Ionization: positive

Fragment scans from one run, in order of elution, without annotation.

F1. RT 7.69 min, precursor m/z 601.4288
Ion m/z,relative abundance
137.129,2.0
187.134,2.4
309.281,2.8
311.290,12.8
594.896,2.7
598.400,9.9
598.900,10.1
599.403,7.7
599.900,2.4
601.429,100.0

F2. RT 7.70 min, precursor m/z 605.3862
Ion m/z,relative abundance
89.058,5.1
267.269,4.7
311.295,23.9
601.437,7.2
602.371,7.4
602.435,36.9
602.507,4.7
602.904,8.3
603.422,17.2
605.390,100.0

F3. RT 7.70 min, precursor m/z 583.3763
Ion m/z,relative abundance
89.060,3.3
95.083,3.8
261.043,3.4
311.294,18.7
312.298,4.3
580.892,4.8
581.344,3.3
581.388,5.2
581.864,3.2
583.375,100.0

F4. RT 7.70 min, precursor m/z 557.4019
Ion m/z,relative abundance
121.101,2.6
191.179,2.7
311.293,9.6
312.297,3.5
515.372,4.4
554.377,17.2
554.874,11.6
555.371,6.3
555.878,2.6
557.403,100.0

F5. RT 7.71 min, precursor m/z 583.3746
Ion m/z,relative abundance
89.055,3.2
95.083,3.4
309.281,6.6
311.294,22.1
572.886,3.7
573.399,5.1
580.358,3.9
581.309,6.8
581.405,7.2
583.374,100.0

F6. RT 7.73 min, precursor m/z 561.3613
Ion m/z,relative abundance
89.058,4.3
133.087,4.4
309.278,4.7
311.295,12.9
312.299,4.2
558.403,5.0
558.911,3.5
559.396,4.7
559.408,4.9
561.362,100.0

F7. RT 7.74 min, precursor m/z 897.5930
Ion m/z,relative abundance
184.079,2.6
309.278,4.7
311.298,4.6
893.558,5.4
893.611,4.0
894.563,4.8
895.524,4.8
895.635,24.3
896.060,2.8
897.593,100.0

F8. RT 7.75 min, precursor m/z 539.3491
Ion m/z,relative abundance
85.099,3.4
133.083,6.0
232.133,3.3
311.294,20.1
312.299,5.4
503.313,3.4
536.446,3.1
536.852,3.8
537.374,15.7
539.347,100.0

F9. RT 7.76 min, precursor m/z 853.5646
Ion m/z,relative abundance
311.297,2.2
312.307,2.3
337.099,2.3
849.546,4.6
849.610,2.5
850.541,2.0
850.584,3.5
851.513,3.5
851.607,26.1
853.565,100.0

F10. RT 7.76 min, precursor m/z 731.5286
Ion m/z,relative abundance
215.125,3.9
309.277,7.4
311.292,7.4
727.453,4.8
727.949,11.8
728.457,11.0
728.957,4.1
729.466,7.5
729.956,3.4
731.528,100.0

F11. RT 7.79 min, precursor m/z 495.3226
Ion m/z,relative abundance
89.058,4.0
133.086,2.4
201.128,2.6
311.300,5.1
312.301,5.4
453.336,4.2
454.342,2.4
493.321,4.4
493.342,4.9
495.323,100.0

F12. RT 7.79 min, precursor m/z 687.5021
Ion m/z,relative abundance
133.084,4.1
186.123,4.1
215.146,4.5
309.279,9.3
311.290,7.5
312.296,4.0
683.929,15.7
684.434,7.7
685.449,7.0
687.499,100.0

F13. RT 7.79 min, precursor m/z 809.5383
Ion m/z,relative abundance
184.074,11.9
185.074,2.3
311.291,4.4
805.536,8.3
805.994,5.1
806.544,9.3
807.023,3.5
807.485,3.2
807.580,40.2
809.541,100.0

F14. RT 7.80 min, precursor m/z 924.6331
Ion m/z,relative abundance
227.200,4.4
311.296,1.1
639.360,2.0
920.681,1.9
921.626,1.8
922.005,2.8
922.611,1.2
923.079,1.3
924.633,100.0

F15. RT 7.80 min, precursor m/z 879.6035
Ion m/z,relative abundance
89.058,0.8
227.197,1.4
311.293,1.8
312.293,1.8
595.329,1.2
875.649,2.1
876.566,2.4
876.658,1.2
877.589,6.6
879.604,100.0

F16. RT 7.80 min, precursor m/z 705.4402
Ion m/z,relative abundance
215.130,9.6
309.281,10.0
311.296,46.3
312.298,12.5
540.462,11.4
694.443,8.3
702.431,7.8
702.960,27.9
703.492,34.7
705.440,100.0

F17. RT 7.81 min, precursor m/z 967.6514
Ion m/z,relative abundance
133.087,2.3
227.200,11.2
283.265,2.4
309.274,2.1
311.296,4.4
963.621,3.1
963.720,3.4
965.601,3.5
965.671,3.5
967.656,100.0

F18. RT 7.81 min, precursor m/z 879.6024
Ion m/z,relative abundance
227.202,0.7
311.294,1.9
312.297,1.2
595.333,0.9
875.650,1.7
876.611,0.5
876.656,0.6
877.587,1.3
879.603,100.0

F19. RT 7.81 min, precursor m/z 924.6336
Ion m/z,relative abundance
89.061,1.9
227.203,7.7
311.294,2.5
639.358,2.6
920.591,2.1
921.622,2.1
922.018,3.6
923.036,2.1
923.095,2.3
924.633,100.0

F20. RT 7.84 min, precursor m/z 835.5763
Ion m/z,relative abundance
311.294,1.8
312.297,1.2
551.304,0.7
831.623,1.5
832.627,0.9
833.560,1.2
835.577,100.0

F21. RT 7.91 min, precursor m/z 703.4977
Ion m/z,relative abundance
311.294,0.6
312.298,0.6
419.227,0.9
703.498,100.0

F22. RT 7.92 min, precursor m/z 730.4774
Ion m/z,relative abundance
89.057,2.6
133.084,4.9
311.294,3.9
312.298,4.5
691.408,4.6
692.387,2.2
727.999,16.2
728.495,24.4
728.582,2.9
730.478,100.0

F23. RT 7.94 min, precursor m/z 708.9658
Ion m/z,relative abundance
89.058,4.5
133.085,3.1
175.135,4.2
309.285,4.0
311.300,4.0
705.502,41.0
705.987,16.4
706.493,27.6
706.996,6.6
708.964,100.0

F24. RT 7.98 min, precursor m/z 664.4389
Ion m/z,relative abundance
133.085,4.4
177.113,4.4
184.074,3.6
653.447,3.9
653.951,3.2
660.466,6.0
661.476,16.9
661.956,20.0
662.467,14.7
664.436,100.0

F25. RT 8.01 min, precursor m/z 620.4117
Ion m/z,relative abundance
245.937,9.9
331.952,10.9
393.972,13.4
413.976,9.0
455.987,10.8
475.992,11.5
477.989,14.9
540.006,38.7
558.017,15.9
620.411,100.0

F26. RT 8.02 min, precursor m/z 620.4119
Ion m/z,relative abundance
245.938,16.5
289.942,15.3
331.954,20.3
393.971,21.1
413.976,14.3
475.990,22.5
477.988,18.0
540.006,54.1
558.016,23.9
620.409,100.0

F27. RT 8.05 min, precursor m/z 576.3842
Ion m/z,relative abundance
89.058,3.7
133.083,3.2
254.142,1.5
565.399,1.4
565.897,2.5
566.388,1.7
573.419,1.8
573.906,5.3
574.409,3.8
576.385,100.0

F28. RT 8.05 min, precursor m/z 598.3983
Ion m/z,relative abundance
89.059,6.2
133.084,3.7
177.116,3.2
587.882,3.5
595.380,3.5
595.429,3.8
595.921,4.9
596.423,9.9
596.512,3.2
598.396,100.0

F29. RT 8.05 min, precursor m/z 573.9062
Ion m/z,relative abundance
89.059,5.9
133.084,6.6
166.087,3.6
177.111,5.9
439.252,4.6
565.400,11.3
566.388,7.1
571.417,100.0
572.034,4.3
573.901,7.5

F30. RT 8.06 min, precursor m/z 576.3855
Ion m/z,relative abundance
89.061,2.3
133.083,3.1
166.088,2.5
177.112,3.1
254.145,3.1
565.897,4.6
573.413,7.1
573.909,2.4
574.407,8.1
576.384,100.0

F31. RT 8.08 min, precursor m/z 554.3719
Ion m/z,relative abundance
89.060,2.5
133.085,2.0
177.112,2.1
254.140,1.7
543.395,3.1
543.883,4.3
551.385,4.3
551.898,3.3
552.370,2.2
554.372,100.0

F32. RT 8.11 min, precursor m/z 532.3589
Ion m/z,relative abundance
89.059,4.2
137.106,1.9
336.257,2.2
395.223,2.6
395.727,2.3
521.373,3.1
529.396,3.0
530.411,2.1
530.850,2.1
532.358,100.0

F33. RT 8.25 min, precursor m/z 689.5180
Ion m/z,relative abundance
227.201,1.4
311.290,0.9
685.484,1.1
686.436,1.0
686.946,0.8
687.395,1.1
687.453,3.8
687.523,2.1
687.950,2.9
689.519,100.0

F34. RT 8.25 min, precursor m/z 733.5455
Ion m/z,relative abundance
175.133,1.4
729.960,1.7
730.464,4.7
730.541,2.4
730.908,1.4
730.967,4.3
731.471,9.3
731.534,5.6
731.976,4.1
733.545,100.0

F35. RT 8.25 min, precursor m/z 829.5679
Ion m/z,relative abundance
309.281,7.4
825.573,11.6
826.029,6.3
826.526,9.8
826.580,4.7
827.033,7.9
827.185,4.4
827.546,9.2
828.022,6.6
829.566,100.0

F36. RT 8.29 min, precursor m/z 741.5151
Ion m/z,relative abundance
147.118,2.7
309.278,3.6
737.977,5.1
738.452,3.6
738.966,4.0
739.463,2.8
739.515,3.7
739.562,4.1
739.990,5.3
741.511,100.0

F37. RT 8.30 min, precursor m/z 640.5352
Ion m/z,relative abundance
171.140,47.1
227.199,52.2
311.292,43.2
371.227,45.2
623.523,40.6
637.374,41.9
637.422,55.5
637.465,94.8
638.467,94.8
640.538,100.0

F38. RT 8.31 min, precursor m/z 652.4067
Ion m/z,relative abundance
79.053,4.6
227.200,13.0
228.204,6.4
283.261,9.0
311.297,5.6
649.451,12.2
649.926,11.4
650.395,7.4
650.433,16.6
652.409,100.0

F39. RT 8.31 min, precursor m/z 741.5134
Ion m/z,relative abundance
81.070,4.4
307.264,4.3
309.281,7.9
323.257,6.2
737.469,5.2
738.470,13.3
738.982,6.1
739.482,9.3
739.978,9.0
741.514,100.0

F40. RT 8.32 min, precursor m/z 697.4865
Ion m/z,relative abundance
178.168,2.6
227.128,2.9
295.266,4.5
309.295,4.0
693.562,3.4
694.449,4.0
694.506,2.8
695.440,10.2
695.955,7.9
697.484,100.0

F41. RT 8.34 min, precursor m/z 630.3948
Ion m/z,relative abundance
177.109,3.0
202.078,3.4
227.199,16.9
228.204,6.2
623.422,3.1
627.400,6.1
627.479,13.3
627.910,6.3
628.437,8.5
630.397,100.0

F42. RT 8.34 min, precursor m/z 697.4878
Ion m/z,relative abundance
133.087,8.0
227.123,7.4
309.285,17.3
311.295,21.8
693.523,8.5
694.447,20.9
694.953,9.3
695.447,20.9
695.957,8.6
697.487,100.0

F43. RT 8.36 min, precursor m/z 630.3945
Ion m/z,relative abundance
109.099,20.8
124.088,15.0
171.140,20.8
227.199,55.4
361.194,15.5
627.409,25.5
627.475,47.5
628.412,43.7
628.485,21.4
630.397,100.0

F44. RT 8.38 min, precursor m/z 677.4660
Ion m/z,relative abundance
121.106,4.2
392.280,4.5
421.218,4.7
479.296,5.3
674.425,13.2
674.475,15.3
675.453,21.3
675.725,4.6
675.942,7.7
677.457,100.0

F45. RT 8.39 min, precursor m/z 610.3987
Ion m/z,relative abundance
85.104,3.1
227.200,20.5
228.203,7.2
373.254,2.5
607.392,2.9
607.929,9.5
608.385,25.8
608.465,3.9
608.885,8.2
610.397,100.0

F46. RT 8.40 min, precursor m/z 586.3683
Ion m/z,relative abundance
87.039,3.2
227.201,16.5
558.018,5.1
582.890,3.2
583.384,4.0
583.425,4.7
583.456,3.8
584.403,4.7
584.444,2.9
586.370,100.0

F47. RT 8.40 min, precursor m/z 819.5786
Ion m/z,relative abundance
117.089,11.1
309.279,12.5
808.014,7.3
815.558,35.5
816.048,28.7
816.563,31.9
817.022,15.2
817.535,36.4
818.013,15.4
819.582,100.0

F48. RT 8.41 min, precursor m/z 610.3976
Ion m/z,relative abundance
227.201,11.7
329.225,1.2
599.419,1.0
599.902,1.2
607.393,1.1
607.468,1.3
607.921,12.7
608.420,9.0
608.881,4.3
610.398,100.0

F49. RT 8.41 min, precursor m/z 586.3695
Ion m/z,relative abundance
85.102,8.7
133.085,11.8
187.149,9.7
227.201,39.7
228.207,9.3
558.016,9.9
583.391,12.4
583.440,10.1
584.619,9.5
586.369,100.0

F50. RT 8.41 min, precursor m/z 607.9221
Ion m/z,relative abundance
227.199,100.0
227.233,22.7
228.202,15.4
235.036,12.7
271.145,12.7
311.290,14.1
329.230,39.8
604.407,29.8
605.459,34.1
607.923,53.9

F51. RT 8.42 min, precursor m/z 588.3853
Ion m/z,relative abundance
227.200,18.2
228.202,3.6
558.017,6.4
585.442,3.1
585.905,5.9
586.056,4.8
586.369,20.4
586.411,5.9
586.869,11.7
588.383,100.0

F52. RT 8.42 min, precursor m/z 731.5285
Ion m/z,relative abundance
309.282,3.3
727.537,2.3
727.964,3.1
728.458,9.5
728.531,2.1
729.445,3.3
729.490,10.8
729.539,7.6
729.963,4.8
731.528,100.0

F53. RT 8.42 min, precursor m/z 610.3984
Ion m/z,relative abundance
227.197,12.4
309.287,6.6
311.304,5.3
313.237,5.2
323.108,7.2
423.361,10.5
607.877,4.8
608.393,7.3
608.454,5.0
610.397,100.0

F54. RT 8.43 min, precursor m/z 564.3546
Ion m/z,relative abundance
227.201,52.7
228.207,11.6
285.206,11.3
365.151,9.4
402.279,10.1
412.375,12.2
544.447,12.2
561.380,11.3
561.419,14.6
564.357,100.0

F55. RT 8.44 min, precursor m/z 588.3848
Ion m/z,relative abundance
227.202,15.8
558.018,2.8
585.419,3.2
585.478,1.6
585.910,4.3
586.048,4.5
586.360,4.4
586.409,3.5
586.863,1.8
588.386,100.0

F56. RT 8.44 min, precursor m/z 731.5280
Ion m/z,relative abundance
277.218,3.8
283.269,4.1
309.275,4.8
699.885,3.4
728.475,5.9
728.925,3.2
729.462,8.5
729.517,14.8
729.948,3.8
731.531,100.0

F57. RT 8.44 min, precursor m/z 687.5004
Ion m/z,relative abundance
283.268,1.6
299.066,1.3
309.280,2.0
323.240,1.7
409.768,1.4
684.411,1.2
684.473,3.0
685.490,8.0
685.948,1.6
687.500,100.0

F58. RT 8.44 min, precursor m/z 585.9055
Ion m/z,relative abundance
133.086,10.9
227.200,100.0
327.191,13.0
565.470,18.1
582.888,15.7
583.377,10.9
583.408,12.8
583.448,21.0
583.485,16.2
585.905,21.0

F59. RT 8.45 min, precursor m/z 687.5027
Ion m/z,relative abundance
133.084,1.5
279.237,1.4
311.290,1.4
341.316,1.9
375.197,2.1
403.250,1.6
683.953,2.1
684.088,2.1
685.479,13.6
687.502,100.0

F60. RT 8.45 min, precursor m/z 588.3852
Ion m/z,relative abundance
81.069,3.4
117.097,4.0
227.202,13.1
228.206,4.5
558.012,6.9
585.432,3.8
586.060,3.6
586.391,6.1
586.451,3.0
588.385,100.0

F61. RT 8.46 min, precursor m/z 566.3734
Ion m/z,relative abundance
227.200,12.2
228.202,3.4
235.026,2.1
275.114,1.6
329.225,1.8
563.892,4.3
564.361,2.7
564.423,3.2
564.857,3.9
566.372,100.0

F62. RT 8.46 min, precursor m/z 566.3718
Ion m/z,relative abundance
162.036,1.1
183.172,1.0
227.201,9.9
228.201,2.4
282.272,1.5
563.359,1.7
563.417,2.6
563.895,3.3
564.392,3.5
566.372,100.0

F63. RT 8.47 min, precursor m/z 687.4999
Ion m/z,relative abundance
95.084,3.2
267.122,3.6
383.248,4.1
667.467,3.2
684.420,6.3
684.463,3.4
684.922,3.2
685.498,16.2
685.966,4.5
687.503,100.0

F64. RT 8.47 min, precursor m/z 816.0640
Ion m/z,relative abundance
812.011,6.6
812.533,20.5
812.600,11.0
813.033,15.6
813.081,8.7
813.540,17.3
813.579,20.2
814.087,5.8
814.563,12.0
816.064,100.0

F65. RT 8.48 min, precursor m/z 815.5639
Ion m/z,relative abundance
309.273,6.2
811.523,9.8
811.588,6.7
812.021,8.7
812.538,12.7
813.065,12.5
813.539,14.7
813.595,11.2
814.037,6.6
815.561,100.0

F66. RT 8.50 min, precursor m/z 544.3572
Ion m/z,relative abundance
112.083,2.9
227.197,7.2
496.354,3.3
524.508,3.9
541.330,3.7
541.454,3.0
541.914,3.5
542.128,3.4
542.370,3.9
544.356,100.0

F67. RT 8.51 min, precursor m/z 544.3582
Ion m/z,relative abundance
117.094,2.9
170.097,2.8
177.123,2.7
207.205,2.6
227.200,11.1
245.208,2.8
272.180,2.8
287.164,3.8
372.239,3.5
544.357,100.0

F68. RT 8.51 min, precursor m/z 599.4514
Ion m/z,relative abundance
187.148,3.1
252.120,3.1
317.169,6.0
340.188,3.6
560.494,3.7
596.398,3.9
596.459,3.2
597.371,4.0
597.425,15.8
599.450,100.0

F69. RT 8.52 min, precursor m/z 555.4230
Ion m/z,relative abundance
212.205,3.4
277.236,2.8
343.189,3.1
425.419,3.1
551.694,2.9
552.039,3.0
552.409,3.8
552.846,3.2
553.258,3.4
555.421,100.0

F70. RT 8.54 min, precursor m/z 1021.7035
Ion m/z,relative abundance
227.201,4.3
228.202,2.9
309.279,1.6
1017.671,2.7
1017.757,2.7
1018.667,1.2
1018.747,2.4
1019.751,1.2
1020.152,1.2
1021.703,100.0

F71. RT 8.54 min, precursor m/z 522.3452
Ion m/z,relative abundance
241.152,6.4
309.172,6.7
468.297,5.8
484.353,6.0
490.361,6.7
505.545,8.1
508.220,7.3
519.380,10.2
519.414,7.9
522.345,100.0

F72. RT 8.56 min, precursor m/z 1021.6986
Ion m/z,relative abundance
227.202,7.1
310.289,2.3
311.294,2.9
821.524,2.7
1017.678,5.7
1017.753,4.9
1018.711,3.8
1019.271,2.9
1019.640,3.9
1021.703,100.0

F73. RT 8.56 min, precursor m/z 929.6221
Ion m/z,relative abundance
925.602,7.1
925.629,6.5
925.680,5.5
926.092,6.1
926.575,4.6
926.676,4.5
927.080,5.2
927.610,12.1
927.663,9.0
929.615,100.0

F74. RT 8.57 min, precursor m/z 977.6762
Ion m/z,relative abundance
227.200,5.6
228.205,1.2
973.648,2.3
973.720,3.8
974.623,1.9
974.724,2.9
975.601,1.2
975.621,1.6
975.693,1.3
977.676,100.0

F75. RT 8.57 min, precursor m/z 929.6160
Ion m/z,relative abundance
309.281,7.0
925.078,4.4
925.650,6.2
925.678,6.2
926.086,6.0
926.596,10.3
926.643,10.7
927.594,9.8
927.680,9.1
929.615,100.0

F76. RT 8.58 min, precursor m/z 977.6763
Ion m/z,relative abundance
227.198,4.2
228.205,2.0
777.487,0.9
778.503,1.0
973.730,3.9
974.104,1.1
974.670,2.4
974.741,1.8
975.696,1.8
977.675,100.0

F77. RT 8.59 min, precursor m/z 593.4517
Ion m/z,relative abundance
231.215,2.8
260.230,2.9
309.279,2.8
310.303,3.0
339.295,4.6
574.482,4.0
590.365,3.8
590.409,7.1
591.438,8.7
593.449,100.0

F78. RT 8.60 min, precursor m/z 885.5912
Ion m/z,relative abundance
309.284,6.3
804.030,5.4
836.459,4.8
881.566,8.0
881.604,11.8
882.088,9.2
882.584,10.7
883.061,6.3
883.639,17.3
885.591,100.0

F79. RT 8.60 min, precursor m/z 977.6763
Ion m/z,relative abundance
227.201,9.2
311.298,3.9
967.576,3.9
973.649,6.6
973.706,6.4
974.135,6.7
974.581,4.2
974.760,4.3
975.656,5.0
977.677,100.0

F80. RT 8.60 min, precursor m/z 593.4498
Ion m/z,relative abundance
81.031,4.2
85.100,5.0
123.083,3.9
179.185,4.6
295.159,4.8
574.492,4.8
590.404,7.5
591.411,5.9
591.455,10.9
593.446,100.0

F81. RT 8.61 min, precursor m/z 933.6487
Ion m/z,relative abundance
227.201,3.8
733.481,1.5
929.688,3.0
930.580,1.8
930.641,2.5
930.697,1.5
931.107,1.9
931.657,2.0
932.110,1.7
933.650,100.0

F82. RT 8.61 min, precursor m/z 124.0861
Ion m/z,relative abundance
83.056,1.4
84.056,1.6
84.937,1.1
105.047,1.3
124.086,100.0

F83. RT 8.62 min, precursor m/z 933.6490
Ion m/z,relative abundance
227.201,2.3
228.205,1.5
733.475,1.3
929.609,1.9
929.689,3.8
930.614,2.0
930.666,2.5
931.583,2.8
931.638,4.2
933.650,100.0

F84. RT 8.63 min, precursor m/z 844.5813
Ion m/z,relative abundance
117.089,9.6
253.134,4.3
758.492,4.0
840.573,6.7
840.622,8.1
841.567,35.9
842.104,6.7
842.578,27.5
843.034,4.9
844.587,100.0

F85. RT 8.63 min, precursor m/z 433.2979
Ion m/z,relative abundance
98.984,19.4
179.002,43.6
180.980,17.7
195.002,27.3
197.006,24.2
213.003,25.6
214.986,13.5
216.980,16.6
413.369,13.5
433.299,100.0

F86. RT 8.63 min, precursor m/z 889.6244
Ion m/z,relative abundance
227.200,4.9
309.278,3.5
885.589,4.5
885.630,6.3
886.083,2.4
886.562,5.1
886.607,3.3
887.576,5.0
887.629,3.5
889.624,100.0

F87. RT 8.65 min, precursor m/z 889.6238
Ion m/z,relative abundance
227.201,1.7
228.205,1.7
689.438,1.9
885.670,2.7
886.564,1.4
886.626,1.5
886.683,1.3
887.059,1.4
887.563,1.4
889.623,100.0

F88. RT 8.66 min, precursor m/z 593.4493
Ion m/z,relative abundance
109.060,2.8
157.109,2.3
310.335,2.2
577.480,2.6
582.978,2.2
590.422,2.2
590.458,2.1
591.424,4.9
591.469,4.8
593.449,100.0

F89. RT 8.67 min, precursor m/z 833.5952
Ion m/z,relative abundance
115.077,68.8
117.089,65.2
175.132,39.8
215.145,59.7
233.172,57.9
244.167,41.2
829.550,48.0
830.021,60.6
831.540,100.0
832.028,46.6

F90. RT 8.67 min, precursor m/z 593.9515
Ion m/z,relative abundance
176.154,4.7
269.238,5.7
307.182,7.8
309.186,4.6
310.314,10.1
454.213,4.5
505.337,5.7
591.391,5.4
591.432,7.2
593.950,100.0

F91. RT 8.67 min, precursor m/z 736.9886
Ion m/z,relative abundance
305.237,12.6
309.273,22.8
733.399,12.6
733.505,23.8
733.554,14.6
733.968,21.3
734.500,17.6
734.591,12.9
735.478,63.9
736.982,100.0

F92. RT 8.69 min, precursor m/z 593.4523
Ion m/z,relative abundance
85.099,5.1
113.135,2.8
307.189,5.1
310.303,2.5
327.341,3.2
369.385,3.3
590.421,2.8
591.377,3.7
591.463,6.2
593.452,100.0

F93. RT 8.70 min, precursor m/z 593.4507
Ion m/z,relative abundance
84.087,2.9
175.139,2.9
203.178,2.9
255.111,3.1
312.298,3.6
572.375,2.9
590.744,2.8
591.403,6.9
591.457,9.4
593.450,100.0

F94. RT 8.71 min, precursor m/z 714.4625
Ion m/z,relative abundance
166.124,41.7
305.245,65.1
309.277,73.8
367.368,45.6
698.437,49.5
710.985,57.3
711.187,48.5
711.484,100.0
711.985,57.3
712.477,91.2

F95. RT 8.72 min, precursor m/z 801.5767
Ion m/z,relative abundance
89.058,5.9
309.270,5.6
797.519,5.4
797.566,8.3
798.511,6.3
798.564,11.3
799.013,10.1
799.549,11.8
800.032,6.3
801.572,100.0

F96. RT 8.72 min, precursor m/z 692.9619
Ion m/z,relative abundance
89.059,18.6
149.086,14.3
275.158,17.2
286.858,15.4
689.488,18.6
689.980,22.6
690.429,14.0
690.495,22.6
691.459,54.1
692.965,100.0

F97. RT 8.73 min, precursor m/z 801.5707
Ion m/z,relative abundance
227.195,1.6
601.403,3.4
797.568,3.9
797.611,5.1
798.026,2.2
798.559,2.8
798.627,2.0
799.016,2.2
799.517,5.8
801.572,100.0

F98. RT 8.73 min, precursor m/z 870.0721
Ion m/z,relative abundance
309.272,59.0
866.066,53.2
866.553,55.5
866.613,71.7
867.535,80.9
867.596,63.0
867.638,83.2
868.070,53.8
868.545,86.1
870.074,100.0

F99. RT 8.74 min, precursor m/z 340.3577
Ion m/z,relative abundance
121.110,4.4
139.110,4.8
149.130,6.2
167.999,4.2
210.937,4.7
228.233,3.9
321.345,6.9
322.317,5.1
338.344,21.7
340.359,100.0

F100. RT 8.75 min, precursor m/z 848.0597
Ion m/z,relative abundance
117.093,18.7
193.120,14.2
309.277,39.3
310.284,14.4
844.582,74.8
845.087,53.1
845.596,100.0
845.693,15.5
846.043,26.5
848.060,87.7

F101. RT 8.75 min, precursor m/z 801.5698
Ion m/z,relative abundance
227.202,2.3
307.261,2.2
797.471,2.6
797.585,3.2
797.626,2.1
798.028,2.3
798.535,8.0
799.531,6.0
799.592,4.3
801.572,100.0

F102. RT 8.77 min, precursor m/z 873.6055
Ion m/z,relative abundance
309.281,14.6
790.535,5.5
869.576,31.8
870.070,29.0
870.579,18.0
871.074,7.3
871.126,7.0
871.614,14.6
872.067,4.8
873.602,100.0

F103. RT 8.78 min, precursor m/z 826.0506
Ion m/z,relative abundance
101.059,24.5
307.264,37.3
309.284,55.8
822.027,17.6
822.517,35.6
823.534,68.6
823.583,27.1
824.029,30.7
824.538,64.7
826.040,100.0

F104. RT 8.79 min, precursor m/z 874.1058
Ion m/z,relative abundance
307.265,16.3
309.276,14.7
870.076,41.5
870.578,57.3
871.079,22.9
871.118,16.3
871.626,42.9
872.118,9.7
872.596,33.0
874.108,100.0

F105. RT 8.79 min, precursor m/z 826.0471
Ion m/z,relative abundance
131.086,14.4
307.265,14.9
309.274,28.5
453.298,16.5
822.554,14.7
823.054,25.9
823.530,53.9
824.022,31.1
824.539,47.9
826.043,100.0

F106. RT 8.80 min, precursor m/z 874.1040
Ion m/z,relative abundance
309.283,6.5
869.576,12.2
870.068,33.3
870.575,30.7
871.075,14.2
871.597,31.3
871.696,7.2
872.111,7.5
872.599,41.1
874.105,100.0

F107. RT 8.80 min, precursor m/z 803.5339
Ion m/z,relative abundance
309.277,11.9
799.521,9.6
799.552,10.1
799.586,10.3
800.526,17.4
800.588,6.3
801.513,25.3
801.570,37.2
802.023,19.1
803.529,100.0

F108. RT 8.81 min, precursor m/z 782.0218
Ion m/z,relative abundance
177.114,10.2
221.135,7.9
233.170,9.9
283.265,8.8
307.263,14.4
778.527,13.7
779.498,37.9
780.014,38.6
780.508,41.3
782.022,100.0

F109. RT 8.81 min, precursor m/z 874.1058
Ion m/z,relative abundance
133.088,6.6
869.572,11.8
870.077,32.7
870.587,17.1
871.085,16.3
871.573,8.8
871.627,11.1
872.141,6.5
872.593,22.5
874.101,100.0

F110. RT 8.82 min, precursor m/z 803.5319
Ion m/z,relative abundance
283.259,16.1
307.264,25.5
309.275,39.7
799.508,19.7
799.570,20.7
800.512,31.9
801.043,21.8
801.543,64.9
802.022,32.8
803.539,100.0

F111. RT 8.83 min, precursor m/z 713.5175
Ion m/z,relative abundance
221.117,3.5
283.267,4.8
309.282,6.5
513.351,3.3
710.450,5.3
710.977,4.8
711.407,3.3
711.487,4.1
711.515,3.7
713.520,100.0

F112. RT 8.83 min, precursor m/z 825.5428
Ion m/z,relative abundance
307.261,11.5
309.277,25.3
822.055,10.4
822.566,13.4
822.609,16.8
823.054,11.6
823.538,14.3
823.567,18.5
824.018,10.1
825.547,100.0

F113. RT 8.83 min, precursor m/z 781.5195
Ion m/z,relative abundance
95.084,9.0
307.264,10.3
309.283,17.5
311.294,7.0
777.505,13.4
778.527,15.3
779.023,9.5
779.498,21.2
779.559,10.4
781.516,100.0

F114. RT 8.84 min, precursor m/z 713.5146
Ion m/z,relative abundance
249.142,4.6
293.210,6.3
307.263,5.7
309.281,5.5
310.290,6.0
704.801,4.8
710.467,9.0
710.540,4.4
711.507,11.5
713.517,100.0

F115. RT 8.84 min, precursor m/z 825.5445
Ion m/z,relative abundance
101.059,10.3
309.277,14.2
323.260,7.6
821.536,5.9
822.031,6.1
822.532,9.4
823.033,14.3
823.539,14.0
824.035,8.2
825.544,100.0

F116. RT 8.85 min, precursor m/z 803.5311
Ion m/z,relative abundance
117.089,7.1
307.264,10.0
309.281,8.3
387.201,7.2
800.035,7.9
800.531,14.0
801.044,10.4
801.560,32.1
802.022,10.4
803.531,100.0

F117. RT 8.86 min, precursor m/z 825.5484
Ion m/z,relative abundance
307.270,7.4
308.270,7.3
309.278,11.3
805.535,8.9
822.520,9.1
823.039,7.1
823.534,6.8
823.577,7.8
823.634,7.1
825.541,100.0

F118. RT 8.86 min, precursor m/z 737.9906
Ion m/z,relative abundance
262.253,31.4
308.274,14.3
309.277,36.1
310.277,13.6
734.997,15.4
735.482,26.7
735.544,17.8
735.976,31.6
736.484,33.6
737.994,100.0
